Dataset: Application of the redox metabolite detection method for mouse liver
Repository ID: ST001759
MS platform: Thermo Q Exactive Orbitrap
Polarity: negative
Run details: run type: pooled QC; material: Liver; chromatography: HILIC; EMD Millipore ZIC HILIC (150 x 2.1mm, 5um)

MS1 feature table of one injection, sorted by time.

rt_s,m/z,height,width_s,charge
479,233.191,2.2e4,4,-
479,97.030,2.0e4,11,-
479,238.128,1.8e4,10,-
480,344.036,2.5e4,12,-
480,323.060,4.0e4,12,-
480,116.080,3.5e4,66,-
480,309.047,3.0e4,17,-
480,125.061,2.5e4,14,-
480,139.040,2.2e4,11,-
482,192.989,1.2e5,17,-
482,239.004,1.0e5,18,-
482,166.044,6.7e4,20,-
482,157.051,3.0e4,47,-
482,170.833,2.7e4,17,-
482,207.139,2.2e4,27,-
482,830.104,1.9e4,14,-
482,308.995,1.8e4,15,-
483,278.057,1.5e5,11,-
483,75.009,1.1e5,23,-
483,98.967,4.9e4,23,-
483,173.093,3.8e4,14,-
483,93.019,3.6e4,9,-
483,151.077,3.4e4,27,-
483,405.097,2.6e4,6,-
483,313.023,2.6e4,9,-
483,125.097,2.2e4,15,-
483,335.042,2.0e4,9,-
484,338.973,6.1e4,18,-
484,245.114,5.2e4,14,-
484,294.052,3.1e4,14,-
484,315.031,2.2e4,18,-
485,157.012,1.3e5,20,-
485,135.036,6.9e4,14,-
485,197.004,6.5e4,20,-
485,214.971,5.0e4,15,-
485,194.986,5.0e4,14,-
485,238.007,3.2e4,18,-
485,106.996,3.1e4,23,-
485,199.983,2.8e4,35,-
485,190.988,2.8e4,15,-
485,182.923,1.8e4,9,-
486,327.057,1.6e5,17,-
486,135.025,7.0e4,15,-
486,323.079,3.1e4,21,-
486,320.998,2.4e4,20,-
486,214.996,1.9e4,15,-
486,403.063,1.8e4,10,-
487,546.958,5.7e4,14,1
488,220.008,1.1e5,6,-
488,262.976,6.8e4,8,-
488,102.056,6.5e4,187,-
488,334.992,4.6e4,15,-
488,267.025,3.5e4,12,-
488,315.057,2.9e4,15,-
488,199.134,2.7e4,32,-
488,114.020,2.6e4,56,-
488,302.969,2.6e4,8,-
488,219.012,2.6e4,12,-
488,77.970,2.4e4,15,-
488,125.900,2.3e4,9,-
488,303.033,1.8e4,5,-
489,396.961,1.2e5,3,-
489,306.985,1.1e5,3,-
489,396.971,2.8e4,5,-
489,96.977,9.0e4,6,-
489,97.029,2.2e4,6,-
489,94.030,2.0e4,17,-
489,167.988,1.8e4,6,-
491,211.134,2.3e4,30,-
491,145.087,2.0e4,26,-
491,283.256,2.0e4,4,-
491,262.153,1.8e4,11,-
492,90.971,1.4e5,148,-
492,97.004,3.5e4,15,-
492,179.019,2.0e4,9,-
492,324.975,2.0e4,3,-
492,149.995,1.8e4,8,-
493,437.026,5.5e4,11,-
494,285.536,1.1e5,12,-
494,152.989,8.8e4,6,-
494,416.947,8.0e4,3,-
494,426.937,8.0e4,3,-
494,279.053,7.3e4,4,-
494,594.063,4.9e4,12,1
494,260.992,4.4e4,3,-
494,364.991,3.7e4,5,-
494,229.987,3.6e4,3,-
494,144.007,2.8e4,17,-
494,456.940,2.3e4,5,-
494,119.050,1.8e4,6,-
495,157.037,1.1e5,18,-
495,138.942,2.2e4,11,-
495,251.165,2.0e4,8,-
495,299.880,1.9e4,8,-
495,206.163,1.8e4,11,-
497,190.036,1.4e5,30,-
497,295.885,7.9e4,17,-
497,425.569,3.1e4,12,-
497,310.878,3.0e4,14,-
497,616.046,2.5e4,9,-
497,152.981,1.9e4,14,-
498,228.932,1.5e5,21,-
498,162.961,1.1e5,21,-
498,206.950,9.3e4,23,-
498,222.915,8.3e4,23,-
498,204.913,6.9e4,24,-
498,294.904,5.3e4,11,-
498,262.908,4.1e4,17,-
498,180.958,3.7e4,23,-
498,125.061,2.9e4,36,-
498,246.930,2.4e4,15,-
498,140.966,2.1e4,23,-
498,328.925,1.9e4,30,-
498,192.023,1.8e4,9,-
500,139.985,1.6e5,8,-
500,188.939,1.3e5,26,-
500,174.041,9.2e4,29,-
500,297.883,5.7e4,21,-
500,232.925,3.6e4,9,-
500,100.040,3.6e4,20,-
500,298.914,3.4e4,15,-
500,320.896,3.2e4,18,-
500,328.879,2.8e4,17,-
500,96.009,2.5e4,33,-
500,144.976,2.3e4,18,-
500,203.054,2.1e4,11,-
501,181.072,1.8e5,17,1
501,169.992,1.7e5,6,-
501,426.937,1.6e5,4,-
501,152.989,1.4e5,6,-
501,416.947,1.2e5,4,1
501,156.943,1.0e5,29,-
501,260.993,8.8e4,4,-
501,364.991,7.7e4,4,-
501,229.987,7.3e4,3,-
501,350.976,5.4e4,3,-
501,86.000,5.3e4,6,-
501,244.906,4.9e4,20,-
501,276.987,4.3e4,5,-
501,277.944,3.6e4,3,-
501,275.013,3.4e4,3,-
501,428.933,2.5e4,2,-
501,362.993,2.4e4,4,-
501,312.914,2.4e4,17,-
501,136.974,2.1e4,24,-
501,125.097,2.0e4,23,-
501,350.871,1.9e4,15,-
501,192.103,1.9e4,11,-
501,522.911,1.8e4,3,-
501,303.975,1.8e4,3,-
503,184.968,4.7e4,26,-
503,334.896,4.0e4,18,-
503,155.072,3.2e4,282,-
503,173.958,2.1e4,18,-
503,166.958,1.8e4,21,-
504,320.092,9.3e4,14,-
504,154.948,7.4e4,24,-
504,236.005,5.7e4,21,-
504,93.019,3.8e4,21,-
504,347.026,2.9e4,15,-
504,299.880,2.3e4,3,-
504,105.056,2.2e4,27,-
504,112.999,2.1e4,26,-
504,140.035,1.9e4,41,-
506,376.137,4.6e4,12,1
506,194.940,2.6e4,29,-
507,142.999,1.2e5,6,-
507,74.994,3.0e4,29,-
507,249.171,2.6e4,9,-
507,167.038,2.3e4,20,-
507,258.943,2.2e4,6,-
507,166.066,1.9e4,11,-
509,112.986,1.2e5,33,-
509,93.019,2.8e4,6,-
509,108.046,2.1e4,18,-
509,174.013,1.8e4,8,-
510,416.947,1.3e5,3,-
510,99.009,1.1e5,6,-
510,426.938,6.6e4,3,-
510,83.014,5.6e4,27,-
510,364.991,5.0e4,5,-
510,260.993,4.1e4,5,-
510,350.976,2.9e4,3,-
510,166.023,2.8e4,45,-
512,195.041,7.7e4,6,-
512,141.980,7.6e4,18,-
512,307.085,4.3e4,20,-
512,99.045,4.1e4,26,-
512,218.950,4.0e4,20,-
512,431.031,1.8e4,8,-
513,149.097,3.6e4,92,-
513,93.019,3.5e4,9,-
513,257.026,3.3e4,12,-
513,141.019,2.8e4,35,-
513,168.013,2.7e4,17,-
513,130.051,2.4e4,6,-
513,252.925,2.4e4,11,-
513,162.093,2.3e4,18,-
513,251.009,2.2e4,8,-
513,221.118,1.8e4,8,-
